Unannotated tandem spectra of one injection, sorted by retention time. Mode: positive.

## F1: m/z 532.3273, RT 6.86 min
[102.091, 16]
[217.966, 9]
[311.291, 51]
[376.188, 11]
[408.339, 16]
[454.357, 12]
[472.077, 9]
[492.966, 10]
[518.997, 12]
[532.326, 100]

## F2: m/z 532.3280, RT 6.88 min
[311.248, 62]
[311.290, 100]
[313.295, 31]
[324.862, 50]
[375.181, 68]
[409.067, 32]
[489.108, 26]
[515.145, 61]
[516.232, 24]
[532.335, 86]

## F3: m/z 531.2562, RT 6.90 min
[222.038, 6]
[311.287, 7]
[311.312, 6]
[376.158, 8]
[394.893, 8]
[487.304, 5]
[488.297, 20]
[515.266, 8]
[516.226, 11]
[531.259, 100]

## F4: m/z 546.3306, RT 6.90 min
[263.016, 10]
[263.044, 30]
[320.112, 9]
[375.168, 28]
[376.174, 21]
[431.240, 24]
[432.230, 13]
[487.291, 100]
[488.289, 20]
[509.260, 11]

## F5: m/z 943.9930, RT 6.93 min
[206.887, 20]
[247.082, 20]
[303.855, 24]
[406.029, 36]
[474.823, 16]
[497.250, 17]
[532.222, 18]
[757.312, 22]
[894.621, 19]
[943.989, 100]

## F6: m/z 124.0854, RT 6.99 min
[123.083, 5]
[124.050, 11]
[124.085, 100]

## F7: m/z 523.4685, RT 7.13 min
[95.085, 11]
[198.968, 8]
[355.285, 18]
[363.166, 12]
[407.211, 7]
[465.968, 9]
[482.253, 14]
[521.244, 9]
[521.272, 13]
[523.468, 100]

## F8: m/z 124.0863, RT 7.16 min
[83.059, 30]
[124.084, 100]

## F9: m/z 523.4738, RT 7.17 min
[125.134, 25]
[271.138, 6]
[326.307, 15]
[365.194, 17]
[418.967, 16]
[421.152, 19]
[520.220, 19]
[520.261, 14]
[521.281, 10]
[523.469, 100]

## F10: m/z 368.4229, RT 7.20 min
[355.060, 5]
[368.418, 100]

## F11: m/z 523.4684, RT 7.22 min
[111.121, 100]
[153.154, 98]
[239.105, 88]
[485.153, 21]
[521.267, 48]

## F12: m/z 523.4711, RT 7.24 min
[95.042, 22]
[97.064, 22]
[103.035, 27]
[111.109, 25]
[125.129, 21]
[137.131, 19]
[207.205, 14]
[208.213, 16]
[253.102, 29]
[523.470, 100]

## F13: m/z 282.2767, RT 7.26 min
[109.098, 78]
[111.119, 100]
[125.132, 65]
[140.902, 72]
[183.026, 65]
[191.168, 90]
[198.186, 74]
[243.230, 99]
[248.244, 89]
[265.246, 79]

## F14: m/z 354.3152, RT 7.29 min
[95.014, 6]
[209.145, 19]
[217.073, 14]
[226.949, 13]
[230.139, 27]
[312.276, 17]
[313.293, 37]
[315.286, 17]
[320.302, 7]
[331.296, 100]

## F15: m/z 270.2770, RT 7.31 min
[88.070, 8]
[95.086, 11]
[137.111, 9]
[137.818, 11]
[175.096, 6]
[209.071, 8]
[228.227, 7]
[252.188, 5]
[270.274, 100]

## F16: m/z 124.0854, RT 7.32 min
[107.053, 13]
[124.087, 100]

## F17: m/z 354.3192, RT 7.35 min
[95.074, 33]
[111.060, 22]
[119.054, 26]
[227.175, 28]
[235.119, 20]
[314.280, 15]
[331.315, 17]
[333.319, 18]
[347.389, 16]
[354.318, 100]

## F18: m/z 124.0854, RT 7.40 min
[123.965, 19]
[124.035, 15]
[124.084, 100]
[124.268, 5]
[124.338, 3]

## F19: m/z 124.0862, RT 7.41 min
[123.089, 11]
[123.958, 8]
[124.085, 100]

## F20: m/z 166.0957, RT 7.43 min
[107.064, 17]
[108.048, 15]
[124.087, 28]
[125.084, 16]
[148.081, 8]
[166.096, 100]

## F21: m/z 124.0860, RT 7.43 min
[123.097, 5]
[123.965, 7]
[124.064, 19]
[124.086, 100]

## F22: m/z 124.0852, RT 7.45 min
[115.926, 7]
[124.085, 100]

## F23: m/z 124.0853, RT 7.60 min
[115.963, 10]
[124.085, 100]

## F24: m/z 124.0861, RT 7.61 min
[123.095, 5]
[123.957, 10]
[124.025, 11]
[124.085, 100]

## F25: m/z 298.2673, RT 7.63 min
[83.088, 13]
[93.058, 10]
[98.104, 8]
[109.038, 8]
[109.104, 10]
[187.172, 10]
[239.231, 53]
[257.249, 100]
[258.252, 17]
[275.255, 16]

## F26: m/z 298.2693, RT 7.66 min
[109.042, 6]
[109.100, 14]
[153.164, 10]
[165.166, 14]
[184.980, 14]
[199.852, 15]
[239.236, 34]
[240.237, 14]
[257.250, 100]
[258.254, 22]

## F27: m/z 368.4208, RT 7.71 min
[209.069, 7]
[280.286, 7]
[301.211, 9]
[349.280, 7]
[368.422, 100]

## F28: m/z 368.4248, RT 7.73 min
[163.003, 4]
[238.124, 5]
[266.096, 5]
[307.215, 5]
[311.174, 5]
[313.938, 9]
[325.125, 3]
[349.175, 8]
[350.199, 8]
[368.424, 100]

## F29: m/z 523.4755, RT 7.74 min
[113.129, 17]
[115.961, 15]
[141.055, 26]
[237.249, 15]
[290.962, 12]
[443.117, 5]
[521.065, 12]
[523.470, 100]

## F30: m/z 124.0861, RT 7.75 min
[123.960, 7]
[124.085, 100]

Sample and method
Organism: Staphylococcus aureus
Mass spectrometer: maXis
Sample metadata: extract: ethyl acetate/methanol 50/50, SPE Oasis HLB; clinical group: atopic dermatitis; material: bacterial isolate extract
Data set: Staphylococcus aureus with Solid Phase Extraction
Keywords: metabolomics, LC-MS
